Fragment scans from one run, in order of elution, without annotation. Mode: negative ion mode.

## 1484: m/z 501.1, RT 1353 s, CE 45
m/z       I
109.6     21.4
118.9     27.4
119.1     22.8
124.5     19.4
134.4     24.1
144.2     25.8
148.0     21.9
183.3     23.0
210.0     20.8
210.3     20.9
240.9     29.2
284.1     23.4
288.4     21.5
310.9     20.6
323.1     24.7
334.9     18.4
335.8     25.0
380.2     24.4
381.6     22.0
501.1     100.0

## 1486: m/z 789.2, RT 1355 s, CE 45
m/z       I
116.8     11.5
140.5     11.7
163.1     11.0
174.9     11.3
193.5     11.6
202.1     10.6
298.9     9.9
406.4     10.6
706.4     11.5
758.1     13.3
789.2     100.0

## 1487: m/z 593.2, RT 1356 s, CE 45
m/z       I
106.7     23.7
114.4     23.3
115.5     27.3
122.8     20.8
127.1     21.5
127.2     20.0
128.9     20.0
131.4     17.9
134.1     23.5
141.9     20.5
171.3     19.6
180.0     24.7
183.5     20.3
195.6     23.5
315.3     18.8
346.9     20.9
381.4     21.6
542.0     21.3
593.2     100.0

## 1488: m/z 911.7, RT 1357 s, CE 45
m/z       I
101.7     83.8
101.9     73.6
108.3     66.8
116.1     77.8
123.1     84.3
139.1     72.0
147.0     78.6
147.9     77.8
153.5     78.3
159.9     77.8
161.5     71.1
161.6     72.8
206.3     74.7
210.4     74.2
228.4     75.3
287.5     87.1
359.9     77.3
363.5     75.3
408.7     83.0
596.4     91.2
695.6     100.0
817.2     87.0

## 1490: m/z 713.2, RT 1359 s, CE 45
m/z       I
105.3     21.0
124.5     23.1
126.1     26.2
137.8     21.3
149.0     21.8
150.1     22.1
204.4     21.9
219.5     21.5
284.4     22.2
376.4     21.2
472.3     21.2
555.4     21.7
669.2     40.2
713.2     100.0

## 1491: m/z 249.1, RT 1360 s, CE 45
m/z       I
104.7     73.6
110.3     83.7
116.5     100.0
135.1     83.9
192.4     75.4
197.4     80.2

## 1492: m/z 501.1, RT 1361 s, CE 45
m/z       I
102.9     38.9
107.1     51.6
114.0     39.4
117.0     40.7
147.4     41.0
170.1     49.6
209.5     49.6
244.5     39.1
295.8     38.7
296.8     51.0
353.0     46.1
428.9     52.7
464.3     38.9
501.1     100.0

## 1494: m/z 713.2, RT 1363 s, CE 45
m/z       I
108.5     18.2
121.4     16.9
128.1     22.4
145.4     18.9
148.2     15.2
192.7     18.0
220.8     16.8
221.4     16.7
273.2     18.1
277.6     18.2
669.2     36.3
713.2     100.0

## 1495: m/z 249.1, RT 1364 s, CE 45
m/z       I
107.1     43.9
114.5     35.3
125.8     42.7
132.1     42.3
137.5     37.0
172.3     36.7
189.0     45.5
194.2     44.9
249.1     100.0

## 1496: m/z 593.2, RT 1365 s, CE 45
m/z       I
102.4     30.7
111.3     33.1
121.2     29.1
152.5     25.3
181.2     39.2
211.9     32.3
212.5     29.8
286.1     25.8
317.1     28.0
371.2     24.7
593.2     100.0

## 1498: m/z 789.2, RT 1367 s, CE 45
m/z       I
119.0     9.8
123.9     12.2
143.3     13.4
145.0     12.2
178.6     13.2
183.3     11.8
205.4     12.0
279.3     10.8
305.6     11.1
309.0     11.3
320.8     11.3
324.7     12.7
325.5     12.1
458.9     10.7
464.7     12.6
533.6     11.2
545.6     12.1
664.4     11.7
768.7     14.9
789.2     100.0

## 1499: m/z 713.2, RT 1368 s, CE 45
m/z       I
109.0     18.0
110.8     15.9
112.2     15.8
115.9     19.6
123.7     20.9
138.2     16.4
147.9     15.7
153.4     16.2
193.1     14.9
222.9     17.9
235.4     15.3
257.0     15.9
272.0     19.5
346.4     16.7
428.8     17.5
586.2     15.1
669.2     25.9
713.2     100.0

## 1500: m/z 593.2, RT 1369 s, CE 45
m/z       I
103.1     42.5
121.8     32.7
159.3     35.5
225.7     40.1
245.4     38.4
264.9     41.4
312.0     38.5
353.0     38.7
372.6     41.7
449.6     40.1
453.6     38.9
557.6     34.7
593.2     100.0

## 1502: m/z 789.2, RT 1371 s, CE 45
m/z       I
100.4     12.3
112.4     10.7
137.2     9.5
138.9     11.6
154.6     10.6
155.8     9.8
162.6     9.7
167.8     8.8
173.0     11.8
189.3     11.1
245.3     9.9
261.3     9.3
270.8     9.7
312.0     11.4
404.7     10.5
486.3     10.9
521.5     9.2
529.0     12.0
578.1     11.0
674.9     10.9
700.5     11.6
789.2     100.0

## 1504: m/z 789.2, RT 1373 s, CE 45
m/z       I
100.1     10.0
103.4     10.9
145.9     11.4
154.9     11.5
158.4     11.6
168.4     9.5
168.4     9.8
173.3     11.8
277.8     10.9
347.9     11.2
355.7     11.3
379.1     11.1
413.8     11.5
458.3     10.7
776.0     11.1
789.2     100.0

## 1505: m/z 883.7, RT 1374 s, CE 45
m/z       I
110.1     78.4
116.5     100.0
118.8     82.1
123.6     80.8
130.7     88.2
131.1     75.2
180.6     78.6
327.1     76.5
555.9     72.2
562.3     84.5
616.6     85.6
622.2     84.3
717.6     86.4
788.3     71.4

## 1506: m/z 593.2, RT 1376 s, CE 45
m/z       I
103.6     28.2
110.2     27.1
142.3     29.4
165.5     26.3
193.0     30.3
193.1     27.0
210.5     27.0
246.2     28.4
275.6     32.3
281.2     31.3
292.1     27.2
299.5     27.1
299.6     33.2
416.0     28.1
584.5     34.5
593.2     100.0

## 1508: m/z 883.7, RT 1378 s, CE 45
m/z       I
105.7     87.2
111.1     92.6
116.0     87.6
121.6     95.6
123.0     77.8
132.5     82.7
140.4     77.1
140.5     83.9
153.9     80.7
158.7     75.5
183.1     75.6
190.0     87.7
199.8     83.3
221.9     83.9
273.3     87.9
298.5     87.8
323.9     86.9
361.9     94.4
382.9     91.3
433.6     77.4
468.8     100.0

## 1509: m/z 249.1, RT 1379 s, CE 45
m/z       I
111.2     87.3
152.4     100.0
179.1     94.9

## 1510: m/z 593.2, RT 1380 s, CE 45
m/z       I
108.9     21.4
121.7     25.8
125.3     19.7
164.9     22.3
169.0     20.8
201.4     21.9
209.2     20.1
243.6     20.7
258.4     19.4
285.4     22.3
327.5     22.9
593.2     100.0

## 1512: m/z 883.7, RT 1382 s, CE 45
m/z       I
110.4     83.9
112.6     67.6
117.8     84.5
125.7     70.8
144.0     69.5
147.7     74.6
159.0     75.3
181.4     71.6
182.1     80.3
203.5     100.0
254.1     66.1
319.9     91.5
367.5     79.7
384.6     85.1
405.7     78.7
532.8     72.2
566.0     65.6
619.2     70.8
685.4     76.7

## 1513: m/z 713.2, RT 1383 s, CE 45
m/z       I
109.1     21.9
119.2     22.9
123.4     26.8
147.6     23.9
156.9     21.7
165.8     22.7
184.9     24.7
223.2     29.0
310.6     21.9
360.5     21.2
391.9     23.2
452.3     25.0
535.4     21.1
588.4     29.7
669.2     34.0
670.2     33.5
713.2     100.0

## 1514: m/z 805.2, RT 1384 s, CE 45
m/z       I
111.2     36.1
116.8     38.5
141.8     49.9
151.8     38.8
171.2     43.5
236.5     46.4
336.9     43.7
412.4     44.3
422.7     41.7
464.9     38.1
805.2     100.0

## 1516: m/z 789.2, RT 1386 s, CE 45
m/z       I
109.8     10.1
129.2     9.9
144.6     13.3
145.5     10.0
147.3     9.9
199.2     11.5
217.7     10.1
242.5     10.4
256.6     10.5
316.1     9.2
341.0     10.2
374.8     9.8
700.7     9.2
789.2     100.0

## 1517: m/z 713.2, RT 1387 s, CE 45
m/z       I
100.5     20.8
118.9     20.3
128.0     20.9
154.3     22.2
176.1     23.4
211.0     23.4
251.1     22.8
269.4     21.2
387.0     22.5
408.5     21.6
432.3     23.1
654.1     24.0
669.2     31.3
681.6     19.9
713.2     100.0

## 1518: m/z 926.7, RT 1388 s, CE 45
m/z       I
107.4     95.4
111.4     87.7
111.4     90.3
118.4     81.9
128.7     78.7
142.1     86.8
155.7     84.8
178.4     82.9
213.6     86.3
215.3     88.7
231.9     92.8
329.8     98.1
420.1     97.2
462.2     100.0
559.3     83.6
621.7     88.3
631.8     85.3
819.2     94.3

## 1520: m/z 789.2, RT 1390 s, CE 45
m/z       I
100.1     11.0
102.3     9.5
106.3     9.8
176.1     9.6
192.4     10.8
211.7     9.7
269.2     11.7
415.3     10.9
706.5     12.0
789.2     100.0

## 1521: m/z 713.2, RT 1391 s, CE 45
m/z       I
108.9     24.0
124.1     19.3
164.8     21.2
166.3     23.2
189.0     24.1
192.5     24.5
207.7     20.6
213.6     21.9
224.0     23.2
357.7     22.6
370.8     24.8
423.2     24.3
424.2     23.7
441.4     23.7
598.0     22.0
667.7     23.3
669.2     36.6
713.2     100.0

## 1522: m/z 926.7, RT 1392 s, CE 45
m/z       I
104.3     70.8
113.0     77.9
127.9     72.3
150.5     84.6
185.3     67.3
194.0     76.4
199.9     88.3
265.7     76.3
347.0     83.6
355.0     80.3
471.0     79.1
503.7     66.7
600.1     83.5
659.8     100.0
763.7     83.1

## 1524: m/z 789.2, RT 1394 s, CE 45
m/z       I
110.1     10.8
155.1     12.0
164.4     11.5
185.9     10.3
193.9     10.3
198.0     11.1
219.1     11.3
333.2     10.6
374.1     11.5
384.7     10.8
385.5     13.3
680.2     10.6
789.2     100.0

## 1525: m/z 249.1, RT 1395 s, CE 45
m/z       I
110.2     29.7
118.6     33.2
153.0     32.6
200.9     37.9
218.6     38.7
249.1     100.0

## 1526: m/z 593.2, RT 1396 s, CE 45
m/z       I
119.5     28.3
136.3     27.5
147.9     25.8
160.8     32.6
188.4     24.1
195.7     22.8
200.9     23.1
316.5     24.2
333.8     27.3
368.7     28.5
413.2     26.3
416.1     29.8
417.9     31.1
447.6     27.3
593.2     100.0

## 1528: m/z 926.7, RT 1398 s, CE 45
m/z       I
104.0     64.1
105.0     84.6
131.3     92.8
132.8     70.7
145.2     64.3
151.3     69.5
165.1     78.5
175.4     78.6
180.5     78.3
181.4     85.8
188.9     72.3
202.0     63.2
222.0     82.6
249.8     75.6
264.4     75.8
330.9     78.4
379.6     90.0
493.4     100.0
513.4     71.9
612.0     74.5

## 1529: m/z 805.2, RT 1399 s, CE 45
m/z       I
129.7     34.0
159.7     43.5
177.8     49.4
196.0     32.6
204.0     34.5
250.5     40.4
273.6     34.1
309.5     36.5
359.3     35.9
472.8     38.5
497.3     36.4
623.1     38.9
710.1     37.8
805.2     100.0

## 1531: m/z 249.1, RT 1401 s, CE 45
m/z       I
106.6     88.5
121.4     87.6
143.5     76.2
147.1     100.0
148.6     72.9
149.8     79.4
155.2     79.4
159.5     84.4
180.5     83.3
195.9     88.6
203.5     79.9
205.3     79.5
209.9     87.4
228.7     96.9
232.5     93.3

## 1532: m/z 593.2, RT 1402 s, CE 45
m/z       I
113.8     30.9
181.5     26.3
271.8     28.9
287.5     26.0
323.1     38.7
400.6     32.4
425.4     30.2
461.5     30.9
496.0     28.5
593.2     100.0

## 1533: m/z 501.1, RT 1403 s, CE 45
m/z       I
144.6     33.2
168.8     32.9
178.4     41.1
218.7     29.8
227.4     34.9
420.0     33.5
481.0     31.2
499.2     45.6
501.1     100.0

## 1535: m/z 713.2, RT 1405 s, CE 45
m/z       I
100.2     25.7
104.2     24.7
160.0     28.7
163.4     23.1
183.0     30.0
191.8     25.5
199.9     29.2
208.3     24.6
242.1     30.2
278.6     26.6
279.6     29.3
310.9     26.7
321.3     32.2
392.9     23.9
427.1     26.3
536.2     33.6
620.8     24.7
623.2     26.6
669.2     64.5
713.2     100.0

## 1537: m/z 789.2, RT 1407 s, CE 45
m/z       I
103.8     14.4
110.2     13.5
110.2     13.6
111.7     16.1
116.3     18.7
127.9     19.8
154.1     17.9
173.2     17.2
232.6     17.0
237.8     14.9
259.5     15.5
286.5     18.4
307.4     16.6
346.8     16.3
348.1     15.4
350.8     18.7
364.8     16.4
465.6     21.3
544.3     16.9
692.9     15.3
703.2     18.4
789.2     100.0

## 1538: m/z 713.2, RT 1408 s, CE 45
m/z       I
102.0     21.6
105.4     25.2
122.8     22.1
124.9     20.7
128.2     23.3
152.0     22.8
166.2     21.1
183.7     21.0
238.7     23.1
252.2     20.3
266.1     21.6
310.3     22.8
554.0     22.4
568.7     23.2
605.8     24.3
669.2     28.8
713.2     100.0

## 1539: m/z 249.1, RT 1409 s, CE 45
m/z       I
104.0     45.6
111.4     40.6
118.8     43.8
133.2     43.2
136.6     41.1
143.3     52.0
174.6     50.3
240.2     45.0
244.0     39.4
246.3     46.6
249.1     100.0

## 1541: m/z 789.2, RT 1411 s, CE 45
m/z       I
100.1     10.4
105.1     12.8
113.9     15.4
126.6     11.2
134.0     11.1
138.7     12.9
177.0     11.9
194.5     12.6
280.1     11.5
455.2     12.7
460.2     12.2
483.0     11.4
641.3     14.4
674.1     14.5
705.5     14.2
789.2     100.0

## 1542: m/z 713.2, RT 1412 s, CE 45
m/z       I
103.6     24.7
129.0     23.4
146.6     25.1
149.1     24.1
175.9     22.7
186.1     24.9
206.2     24.5
222.3     26.5
262.3     30.2
298.1     28.2
356.4     26.7
402.2     28.8
418.7     24.9
441.7     23.7
449.6     27.8
453.4     26.0
465.2     23.7
591.1     28.3
669.2     34.7
690.3     22.4
713.2     100.0

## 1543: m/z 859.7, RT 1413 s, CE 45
m/z       I
103.8     85.4
106.6     82.1
123.7     94.5
152.2     97.6
171.0     89.3
173.3     81.2
204.9     77.5
230.9     89.2
325.1     87.8
332.8     99.1
336.1     81.4
378.0     92.2
390.5     100.0
400.3     82.8
487.2     97.0
541.2     94.3
655.9     95.6
673.8     90.1
704.2     100.0
842.8     85.0

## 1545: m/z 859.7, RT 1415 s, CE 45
m/z       I
112.5     94.4
113.1     82.7
125.9     83.3
144.5     84.4
162.0     93.0
163.4     99.6
174.9     92.7
175.5     85.6
204.7     78.6
225.8     83.1
235.6     80.6
239.6     91.9
243.9     85.8
390.2     89.6
408.4     100.0
481.1     92.4
574.3     88.1
722.4     95.8
819.8     84.1

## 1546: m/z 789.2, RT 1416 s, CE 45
m/z       I
103.5     12.1
106.3     12.6
117.2     10.8
129.6     13.7
132.6     13.0
135.7     11.2
147.0     11.3
163.0     13.6
178.2     11.7
198.8     12.6
246.4     12.9
248.2     12.2
381.1     11.6
457.0     12.5
488.6     16.5
602.0     14.2
706.2     11.8
725.2     14.1
789.2     100.0

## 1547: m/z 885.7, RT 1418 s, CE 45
m/z       I
108.5     88.2
112.0     74.4
125.6     79.1
134.8     74.3
135.9     79.4
149.9     68.1
150.7     87.9
162.6     78.0
171.2     72.4
205.9     65.7
340.1     79.4
402.3     80.9
515.9     100.0
761.2     77.8

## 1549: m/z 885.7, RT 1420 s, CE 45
m/z       I
118.2     95.8
151.1     87.9
169.0     83.6
204.0     87.5
210.9     84.4
245.0     100.0
280.9     98.1
356.4     86.5
389.5     88.7
477.0     91.2

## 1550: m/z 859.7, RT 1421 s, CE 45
m/z       I
103.8     90.2
107.0     81.9
120.1     100.0
148.0     98.1
196.3     93.9
212.1     86.1
253.6     94.8
255.0     83.1
257.5     76.7
268.3     87.2
289.7     80.6
371.4     81.6
377.6     91.5
503.9     97.9
512.8     90.6
771.5     92.9

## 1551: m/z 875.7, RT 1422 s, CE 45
m/z       I
127.2     88.2
128.7     77.4
131.9     85.7
143.7     99.7
160.0     75.2
161.5     77.3
168.0     93.0
199.2     81.2
240.3     77.8
279.9     100.0
297.1     93.4
454.1     85.7
473.3     81.0
556.6     90.4
587.7     73.2
812.6     74.3

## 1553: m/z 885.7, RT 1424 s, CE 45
m/z       I
101.4     67.0
114.1     65.6
122.2     65.4
123.8     59.0
173.0     59.4
180.6     69.3
212.8     62.8
218.0     71.1
219.1     61.5
234.7     58.2
321.8     59.4
373.9     68.5
389.1     60.9
464.8     61.5
474.7     58.4
524.7     58.5
528.3     58.8
639.5     61.8
704.8     73.7
712.5     62.7
746.2     58.6
885.7     100.0

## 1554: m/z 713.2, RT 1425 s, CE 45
m/z       I
131.8     29.4
135.4     28.8
141.9     31.3
146.3     28.2
178.8     28.7
197.0     27.3
199.8     26.2
207.6     26.5
233.8     29.2
234.4     25.4
253.8     28.1
254.5     25.5
264.9     32.3
298.3     26.5
358.7     28.6
361.2     28.9
517.8     27.6
669.2     53.8
713.2     100.0

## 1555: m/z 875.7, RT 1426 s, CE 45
m/z       I
100.9     80.1
109.8     81.4
135.8     90.3
155.5     100.0
157.0     89.6
184.4     81.7
185.1     81.2
201.6     82.4
238.3     85.0
275.8     80.6
318.3     85.4
339.6     71.1
343.0     73.0
380.4     84.7
811.4     82.6
853.8     83.2
875.6     95.6

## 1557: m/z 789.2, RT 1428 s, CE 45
m/z       I
108.5     13.2
110.7     12.3
112.7     14.4
124.1     11.9
148.3     13.3
168.4     15.7
181.4     14.0
184.2     13.7
192.9     14.8
236.2     15.6
271.4     13.1
278.4     14.4
343.0     14.3
414.8     13.2
447.0     14.4
552.8     14.8
592.5     15.3
740.4     13.0
789.2     100.0

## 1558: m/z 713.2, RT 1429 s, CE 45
m/z       I
103.9     18.2
184.2     19.2
197.8     19.6
222.8     20.4
248.8     20.4
274.9     25.3
280.3     20.8
320.9     19.6
342.1     21.7
392.5     22.2
509.2     23.4
552.7     21.0
666.4     28.4
669.2     42.6
686.6     21.0
713.2     100.0

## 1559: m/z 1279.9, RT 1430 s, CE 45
m/z       I
157.0     58.2
164.9     60.1
185.6     47.6
185.7     56.9
191.3     49.5
216.8     50.4
227.8     50.5
351.6     52.5
470.1     59.4
562.2     53.9
665.8     73.3
747.9     61.8
845.4     53.3
936.5     55.6
979.1     59.4
1129.3    100.0

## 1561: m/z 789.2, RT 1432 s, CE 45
m/z       I
103.9     11.2
113.4     12.1
144.5     11.9
246.8     10.9
279.3     9.5
279.3     9.7
416.5     10.6
532.1     10.7
613.9     11.9
789.2     100.0

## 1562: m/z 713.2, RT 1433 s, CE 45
m/z       I
112.7     16.8
116.1     13.1
118.7     17.6
118.9     12.5
121.4     13.8
137.5     14.4
139.7     14.7
157.2     14.0
164.3     15.8
216.9     16.0
221.5     18.3
226.3     14.0
263.5     14.3
268.4     12.5
269.7     17.4
314.7     15.8
316.2     16.3
335.0     15.1
458.3     18.8
669.2     16.2
713.2     100.0

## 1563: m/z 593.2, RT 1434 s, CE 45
m/z       I
102.7     17.9
105.8     20.0
163.2     21.2
163.6     20.9
172.1     18.3
188.0     20.5
200.0     20.8
208.9     21.2
243.4     22.1
304.1     19.7
345.7     18.8
392.5     18.2
403.5     19.1
458.2     18.9
593.2     100.0

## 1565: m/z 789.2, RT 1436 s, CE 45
m/z       I
102.8     11.9
117.2     11.8
124.0     10.8
137.3     12.2
154.5     13.7
157.6     13.0
292.1     11.4
313.5     11.9
313.9     11.5
467.4     11.3
635.7     13.5
789.2     100.0

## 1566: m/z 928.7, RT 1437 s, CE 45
m/z       I
101.3     68.3
138.2     71.6
156.5     62.5
162.6     63.6
196.9     73.2
201.9     70.8
201.9     59.6
208.4     67.3
209.0     77.4
215.2     63.1
216.4     68.3
225.9     100.0
226.8     63.7
356.4     70.2
495.2     64.5
596.6     62.7
662.0     70.1
690.7     74.0
787.0     66.1
882.7     98.7

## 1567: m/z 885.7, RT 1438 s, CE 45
m/z       I
102.3     85.1
132.0     96.2
137.6     80.6
137.6     91.4
162.2     75.2
189.7     91.8
194.3     84.2
209.7     79.4
251.0     93.9
269.9     78.5
326.1     81.3
346.5     96.5
420.4     100.0
443.3     90.8
445.1     77.4
471.4     71.6
483.8     83.7
586.9     83.4
592.8     72.8
864.2     80.3

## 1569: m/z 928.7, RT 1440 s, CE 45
m/z       I
125.6     39.4
126.9     45.1
129.5     38.6
132.6     44.8
137.2     36.9
146.5     42.6
198.2     43.5
205.9     41.1
207.3     39.4
223.6     48.1
247.6     39.0
586.9     48.0
597.2     41.3
677.8     55.4
806.3     54.8
882.7     100.0
928.7     51.8

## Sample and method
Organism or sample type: Hevea pauciflora
MS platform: Thermo LTQ XL
Method: negative mode, reversed phase C18
Material: latex
Sample: sample source: Latex; species: H. pauciflora; chromatography: Reversed phase; CERI L-column3 C18 Metal-Free column (100 x 2mm, 2µm)
Study: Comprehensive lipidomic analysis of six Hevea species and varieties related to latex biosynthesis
